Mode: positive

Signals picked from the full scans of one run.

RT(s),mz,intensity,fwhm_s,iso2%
1070,126.972,7.6e1,2,-
1070,178.997,4.7e1,4,-
1070,519.705,2.5e1,3,-
1071,112.964,6.0e1,4,-
1071,163.995,5.5e1,7,-
1071,170.979,2.2e1,5,-
1071,142.970,9.5e1,7,-
1072,110.520,6.5e1,14,-
1072,125.465,9.1e0,5,-
1075,145.935,4.4e1,6,-
1075,109.022,3.1e1,14,-
1075,187.968,1.5e1,6,-
1075,424.792,1.1e1,4,-
1076,453.784,7.8e1,4,-
1076,136.465,1.7e1,4,-
1076,257.884,1.5e1,4,-
1076,156.978,6.1e1,8,-
1076,112.958,5.5e1,5,-
1077,159.970,9.4e1,17,-
1077,147.972,9.3e1,14,-
1077,114.968,8.0e1,20,-
1077,263.873,4.8e1,7,-
1077,285.886,3.3e1,4,-
1077,127.458,1.5e1,6,-
1077,112.955,3.6e1,6,-
1078,456.755,1.9e1,3,-
1078,112.961,4.5e1,4,-
1078,126.966,3.6e1,4,-
1078,136.463,2.4e1,4,-
1078,102.507,1.4e1,3,-
1079,117.959,2.6e1,5,-
1079,133.975,2.4e1,5,-
1079,699.618,1.9e1,5,-
1079,308.866,1.3e1,4,-
1079,111.528,1.2e1,4,-
1080,305.875,6.0e1,3,-
1080,562.663,1.9e1,6,-
1080,187.957,1.6e1,4,-
1080,505.743,1.5e1,5,-
1080,418.796,1.3e1,4,-
1080,131.975,2.6e1,5,-
1080,117.933,1.5e1,5,-
1080,122.966,1.4e1,3,-
1081,503.760,3.1e1,3,-
1081,134.478,2.2e1,8,-
1081,449.794,1.6e1,3,-
1081,142.969,8.8e1,6,-
1081,414.752,7.0e1,7,-
1081,183.987,3.0e1,5,-
1081,140.960,2.5e1,7,-
1082,363.796,6.0e1,5,-
1082,185.966,5.8e1,5,-
1082,480.735,1.7e1,5,-
1082,579.674,2.0e1,4,-
1083,293.852,8.3e1,6,-
1083,149.955,3.9e1,8,-
1083,528.680,1.5e1,4,-
1083,184.985,3.9e1,3,-
1083,131.963,1.8e1,4,-
1083,117.927,1.1e1,5,-
1084,310.850,5.5e1,5,-
1084,332.880,2.0e1,5,-
1084,416.782,1.7e1,4,-
1084,180.992,1.5e1,4,-
1084,337.804,7.1e0,3,-
1084,143.966,4.7e1,9,-
1084,125.472,3.0e1,10,-
1084,265.865,8.1e0,4,-
1085,156.971,2.9e1,5,-
1085,152.996,1.7e1,4,-
1085,295.849,1.5e1,4,-
1085,241.386,1.3e1,5,-
1085,338.842,5.5e1,5,-
1085,153.954,1.9e1,5,-
1085,203.405,8.1e0,3,-
1086,100.506,1.6e1,5,-
1086,415.750,2.2e1,5,-
1086,277.875,1.1e1,4,-
1087,131.936,2.0e1,4,-
1087,147.974,5.0e1,4,-
1088,234.947,7.9e1,4,-
1088,186.958,6.4e1,8,-
1088,575.654,7.1e0,2,-
1089,363.789,4.5e1,4,-
1089,169.981,2.1e1,4,-
1089,191.929,1.2e1,4,-
1089,285.899,8.1e0,4,-
1091,112.014,1.8e1,4,-
1091,163.946,6.4e0,6,-
1092,652.629,5.1e0,5,-
1093,108.956,7.2e0,3,-
1093,145.949,2.3e1,4,-
1093,151.954,1.1e1,4,-
1093,426.768,3.0e0,7,-
1094,111.017,2.7e1,6,-
1094,256.894,1.5e1,4,-
1094,447.757,4.1e0,3,-
1094,110.020,3.7e1,6,-
1094,176.968,1.2e1,2,-
1095,193.927,7.0e1,12,-
